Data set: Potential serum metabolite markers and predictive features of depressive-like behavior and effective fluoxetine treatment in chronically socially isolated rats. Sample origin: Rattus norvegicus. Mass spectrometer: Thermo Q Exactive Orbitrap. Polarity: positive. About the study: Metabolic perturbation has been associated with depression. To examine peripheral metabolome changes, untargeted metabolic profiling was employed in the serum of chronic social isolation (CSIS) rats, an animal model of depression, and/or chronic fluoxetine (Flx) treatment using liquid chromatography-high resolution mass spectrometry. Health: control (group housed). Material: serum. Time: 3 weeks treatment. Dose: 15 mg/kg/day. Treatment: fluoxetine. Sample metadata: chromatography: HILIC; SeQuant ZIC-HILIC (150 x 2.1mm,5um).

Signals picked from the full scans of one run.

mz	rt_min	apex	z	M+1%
138.0660	27.89	1.8e4	-	-
74.0963	27.95	9.6e5	-	-
88.0391	27.95	5.2e5	-	-
130.0860	27.95	3.8e5	-	-
123.0550	27.95	3.7e5	-	-
67.0417	27.95	2.2e5	-	-
72.0807	27.95	1.7e5	1	8
114.0548	27.95	9.9e4	-	-
132.0554	27.95	8.0e4	-	-
171.1376	27.95	7.0e4	-	-
83.0398	27.95	6.5e4	-	-
146.0598	27.95	3.6e4	-	-
133.0632	27.95	3.5e4	-	-
182.0089	27.95	3.2e4	-	-
96.0573	27.95	2.9e4	-	-
232.9882	27.95	2.4e4	-	-
192.9441	27.95	2.4e4	-	-
136.0213	27.95	2.0e4	-	-
111.0201	27.95	1.8e4	-	-
101.0789	28.00	6.6e5	1	5
84.0572	28.00	6.2e5	-	-
128.1067	28.00	1.2e5	-	-
100.0790	28.00	8.1e4	-	-
141.1019	28.00	3.8e4	-	-
83.0106	28.00	1.8e4	-	-
100.0783	28.06	6.8e4	-	-
83.0402	28.06	6.0e4	-	-
100.0802	28.06	3.0e4	-	-
368.4240	28.06	3.0e4	-	-
82.9448	28.06	2.9e4	-	-
117.1020	28.06	2.7e4	-	-
300.2008	28.06	2.1e4	-	-
241.0012	28.06	1.9e4	-	-
282.2782	28.06	1.9e4	-	-
101.0792	28.12	4.5e5	-	-
124.0391	28.12	1.2e5	-	-
121.0394	28.17	1.9e4	-	-
83.0516	28.23	1.2e5	-	-
146.1172	28.23	2.4e4	-	-
84.0806	28.28	5.7e5	-	-
199.9749	28.28	2.5e4	-	-
242.0751	28.28	2.2e4	-	-
84.0573	28.40	7.5e5	-	-
116.0704	28.40	5.8e5	-	-
72.0807	28.40	1.7e5	-	-
83.0410	28.40	6.3e4	-	-
83.0425	28.40	2.3e4	-	-
130.1225	28.40	1.8e4	-	-
88.0391	28.45	5.4e5	-	-
83.0802	28.45	7.7e4	-	-
109.0223	28.45	2.0e4	-	-
130.0861	28.56	4.0e5	-	-
191.9617	28.56	2.4e4	-	-
758.5661	28.62	4.9e4	-	-
240.1054	28.62	3.1e4	-	-
215.9794	28.62	3.1e4	-	-
62.0431	28.62	2.7e4	-	-
110.5214	28.62	2.4e4	-	-
213.9825	28.68	8.7e4	-	-
786.5972	28.68	2.7e4	-	-
130.5332	28.68	2.2e4	-	-
230.9146	28.68	2.1e4	-	-
88.0391	28.74	6.0e5	-	-
85.0395	28.74	2.6e4	-	-
235.0894	28.74	2.5e4	-	-
60.0446	28.79	1.3e6	-	-
84.0806	28.79	6.9e5	-	-
132.1017	28.79	6.6e5	-	-
342.3358	28.79	4.6e5	1	27
90.0548	28.79	4.2e5	-	-
86.0962	28.79	3.9e5	1	7
146.9801	28.79	3.6e5	-	-
366.3357	28.79	2.9e5	1	22
370.3671	28.79	2.3e5	1	24
390.3357	28.79	1.5e5	1	26
118.1224	28.79	7.7e4	-	-
106.0524	28.79	5.1e4	-	-
131.5334	28.79	3.3e4	-	-
782.5656	28.79	2.7e4	-	-
382.3304	28.79	2.4e4	-	-
784.5795	28.79	1.8e4	-	-
118.0861	28.85	1.2e6	-	-
144.9819	28.85	8.0e5	-	-
74.0963	28.85	5.5e5	-	-
110.0198	28.85	2.5e5	-	-
368.3515	28.85	1.1e5	1	31
83.0400	28.85	8.0e4	-	-
172.9560	28.85	5.9e4	-	-
356.3514	28.85	5.1e4	-	-
222.1136	28.85	4.6e4	-	-
129.1384	28.85	3.1e4	-	-
89.5065	28.85	2.0e4	-	-
92.1101	28.85	1.7e4	-	-
84.0572	28.91	9.0e5	-	-
88.0391	28.91	6.8e5	-	-
102.0660	28.91	3.5e5	-	-
101.0708	28.91	1.6e5	-	-
83.0504	28.91	1.2e5	-	-
76.0393	28.91	4.7e4	-	-
127.0387	28.91	4.6e4	-	-
406.3284	28.91	3.5e4	-	-
326.3774	28.91	1.8e4	-	-
83.0802	28.96	8.8e4	-	-
810.5963	28.96	2.7e4	-	-
60.0446	29.02	1.3e6	1	3
83.0519	29.02	1.6e5	-	-
83.0686	29.02	1.1e5	-	-
83.0393	29.02	6.9e4	-	-
83.0448	29.02	3.1e4	-	-
74.0964	29.08	4.1e5	-	-
759.5695	29.08	2.3e4	-	-
88.0391	29.13	5.4e5	-	-
83.0696	29.19	7.6e4	-	-
133.0632	29.19	2.5e4	-	-
174.9531	29.19	2.2e4	-	-
130.0496	29.19	1.8e4	-	-
118.0861	29.25	1.1e6	-	-
74.0964	29.25	4.2e5	-	-
124.0886	29.25	3.3e4	-	-
184.9327	29.48	2.2e4	-	-
88.0391	29.60	5.9e5	-	-
74.0963	29.60	3.8e5	-	-
83.0803	29.60	7.3e4	-	-
124.0886	29.60	3.3e4	-	-
108.0806	29.60	2.0e4	-	-
61.0398	29.71	1.2e6	-	-
118.0861	29.89	7.0e5	-	-
74.0964	30.01	3.0e5	-	-
83.0401	30.19	4.7e4	-	-
76.0393	30.36	2.7e4	-	-
132.1018	30.42	4.4e5	-	-
83.0504	30.42	4.0e4	-	-
124.0886	30.42	2.2e4	-	-
118.0861	30.48	7.2e5	-	-
84.0573	30.48	4.5e5	-	-
67.0417	30.48	1.4e5	-	-
71.0127	30.48	3.4e4	-	-
146.9801	30.54	4.1e5	-	-
108.0680	30.54	3.5e5	-	-
74.0964	30.54	3.5e5	-	-
106.0524	30.54	3.9e4	-	-
76.0393	30.54	3.4e4	-	-
133.0631	30.54	2.2e4	-	-
72.0807	30.60	1.1e5	-	-
81.0423	30.66	4.1e4	-	-
83.0710	30.84	2.7e4	-	-
88.0391	30.89	6.2e5	-	-
108.0680	30.89	3.5e5	-	-
100.0791	30.89	2.1e4	-	-
84.0574	30.95	4.1e5	-	-
74.0964	30.95	2.6e5	-	-
82.0481	30.95	2.3e5	-	-
83.0554	30.95	6.5e4	-	-
104.1068	31.13	8.9e5	-	-
82.0481	31.25	2.3e5	-	-
84.0573	31.31	4.2e5	-	-
64.0159	31.31	2.1e5	-	-
83.0802	31.37	4.3e4	-	-
60.0446	31.49	4.3e5	-	-
67.0417	31.49	1.4e5	-	-
76.0393	31.49	3.5e4	-	-
83.0523	31.73	4.8e4	-	-
88.0392	31.78	7.0e5	-	-
74.0964	31.78	3.7e5	-	-
95.0571	31.84	2.1e4	-	-
81.0482	31.84	1.9e4	-	-
60.0446	31.90	4.8e5	-	-
118.0860	31.96	9.6e5	-	-
146.9801	31.96	6.7e5	-	-
342.3358	31.96	6.5e5	1	21
84.0572	31.96	4.2e5	-	-
370.3671	31.96	3.4e5	1	24
366.3357	31.96	3.2e5	1	25
390.3357	31.96	1.6e5	1	21
368.3515	31.96	1.4e5	1	29
356.3515	31.96	5.0e4	1	18
129.1384	31.96	3.5e4	-	-
382.3307	31.96	2.9e4	-	-
83.0802	32.20	4.3e4	-	-
67.0291	32.20	2.3e4	-	-
104.1068	32.38	8.7e5	-	-
83.0649	32.44	8.3e4	-	-
83.0682	32.44	6.6e4	-	-
84.0572	32.74	4.2e5	-	-
83.0682	32.74	5.8e4	-	-
